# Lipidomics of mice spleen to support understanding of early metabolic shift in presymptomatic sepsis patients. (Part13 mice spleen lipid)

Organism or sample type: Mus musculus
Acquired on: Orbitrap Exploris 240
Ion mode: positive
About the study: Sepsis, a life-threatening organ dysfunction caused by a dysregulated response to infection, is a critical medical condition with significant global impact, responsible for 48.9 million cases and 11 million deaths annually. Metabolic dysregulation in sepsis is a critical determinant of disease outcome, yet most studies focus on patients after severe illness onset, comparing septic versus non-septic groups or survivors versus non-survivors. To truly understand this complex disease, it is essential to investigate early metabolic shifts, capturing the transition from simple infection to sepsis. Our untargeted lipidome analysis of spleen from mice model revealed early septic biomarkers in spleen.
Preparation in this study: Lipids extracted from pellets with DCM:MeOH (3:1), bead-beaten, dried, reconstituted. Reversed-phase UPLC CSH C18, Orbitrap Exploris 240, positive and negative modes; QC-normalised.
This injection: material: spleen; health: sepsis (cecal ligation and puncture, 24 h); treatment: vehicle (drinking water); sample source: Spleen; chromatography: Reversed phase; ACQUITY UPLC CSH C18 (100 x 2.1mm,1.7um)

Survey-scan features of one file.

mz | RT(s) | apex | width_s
1020.357 | 805 | 5.2e5 | 3
824.555 | 805 | 4.9e5 | 4
1008.748 | 805 | 4.4e5 | 8
1256.426 | 805 | 4.1e5 | 7
1020.759 | 805 | 3.4e5 | 5
853.301 | 805 | 3.1e5 | 6
1238.262 | 805 | 2.2e5 | 10
1197.220 | 806 | 1.4e6 | 27
800.265 | 806 | 4.6e5 | 7
804.488 | 806 | 4.4e5 | 8
1199.219 | 806 | 4.3e5 | 15
801.269 | 806 | 4.0e5 | 3
1032.169 | 806 | 3.3e5 | 5
872.650 | 806 | 2.6e5 | 7
843.965 | 806 | 2.4e5 | 3
1256.678 | 806 | 2.3e5 | 6
904.474 | 806 | 2.2e5 | 3
774.637 | 806 | 1.6e6 | 8
1043.573 | 806 | 4.3e5 | 3
1055.383 | 806 | 4.1e5 | 3
750.706 | 806 | 3.7e5 | 3
686.609 | 806 | 3.5e5 | 3
670.222 | 806 | 3.3e5 | 3
1043.775 | 806 | 3.3e5 | 6
882.324 | 806 | 3.3e5 | 3
1032.566 | 806 | 3.1e5 | 3
1043.976 | 806 | 2.7e5 | 4
767.431 | 806 | 2.5e5 | 3
1223.328 | 806 | 2.3e5 | 4
304.300 | 806 | 2.2e5 | 14
1314.721 | 806 | 2.0e5 | 4
862.809 | 806 | 1.8e5 | 5
665.491 | 807 | 1.5e6 | 3
866.664 | 807 | 1.5e6 | 5
627.535 | 807 | 1.1e6 | 3
672.592 | 807 | 4.4e5 | 4
1066.590 | 807 | 2.4e5 | 3
338.342 | 807 | 2.1e5 | 8
1329.229 | 807 | 1.8e5 | 3
1134.787 | 807 | 4.3e5 | 3
970.297 | 807 | 4.3e5 | 3
701.409 | 807 | 4.0e5 | 22
882.491 | 807 | 3.4e5 | 5
1078.801 | 807 | 3.3e5 | 5
901.839 | 807 | 2.8e5 | 5
1055.184 | 807 | 2.3e5 | 7
1328.981 | 807 | 2.2e5 | 4
220.935 | 807 | 1.8e5 | 9
1090.410 | 808 | 3.1e5 | 3
1090.010 | 808 | 2.8e5 | 5
1066.789 | 808 | 2.6e5 | 6
1078.601 | 808 | 2.5e5 | 5
775.437 | 808 | 2.4e5 | 5
742.413 | 808 | 2.2e5 | 5
670.577 | 809 | 1.3e6 | 4
675.533 | 809 | 1.1e6 | 4
848.271 | 809 | 6.3e5 | 7
850.271 | 809 | 4.1e5 | 6
783.872 | 809 | 4.0e5 | 3
877.160 | 809 | 3.3e5 | 5
1124.832 | 809 | 3.0e5 | 5
1078.399 | 809 | 3.0e5 | 4
911.679 | 809 | 3.0e5 | 5
1066.993 | 809 | 2.5e5 | 6
911.513 | 809 | 2.5e5 | 5
921.018 | 809 | 2.3e5 | 3
1089.806 | 809 | 2.1e5 | 5
698.607 | 809 | 2.0e5 | 3
691.506 | 809 | 8.0e5 | 4
1113.826 | 809 | 6.0e5 | 3
1025.263 | 809 | 4.0e5 | 5
653.551 | 809 | 3.9e5 | 3
801.655 | 809 | 3.8e5 | 8
784.016 | 809 | 3.8e5 | 3
1141.206 | 809 | 3.8e5 | 3
718.610 | 809 | 3.1e5 | 6
1101.818 | 809 | 3.1e5 | 4
853.470 | 809 | 2.7e5 | 6
792.592 | 809 | 2.7e5 | 5
891.998 | 809 | 2.6e5 | 4
1090.207 | 809 | 2.6e5 | 6
1136.640 | 809 | 2.5e5 | 3
1055.585 | 809 | 2.3e5 | 6
1101.615 | 809 | 2.3e5 | 4
792.451 | 809 | 2.3e5 | 5
989.189 | 810 | 2.1e6 | 4
967.212 | 810 | 1.5e6 | 4
1176.289 | 810 | 7.2e5 | 8
1118.221 | 810 | 5.5e5 | 5
1175.283 | 810 | 4.7e5 | 5
1011.251 | 810 | 4.3e5 | 7
288.922 | 810 | 4.2e5 | 22
1085.346 | 810 | 4.0e5 | 3
808.606 | 810 | 3.1e5 | 5
1157.183 | 810 | 3.0e5 | 4
825.330 | 810 | 3.0e5 | 5
1113.424 | 810 | 2.8e5 | 4
808.891 | 810 | 2.7e5 | 5
1010.251 | 810 | 2.7e5 | 5
1125.235 | 810 | 2.6e5 | 5
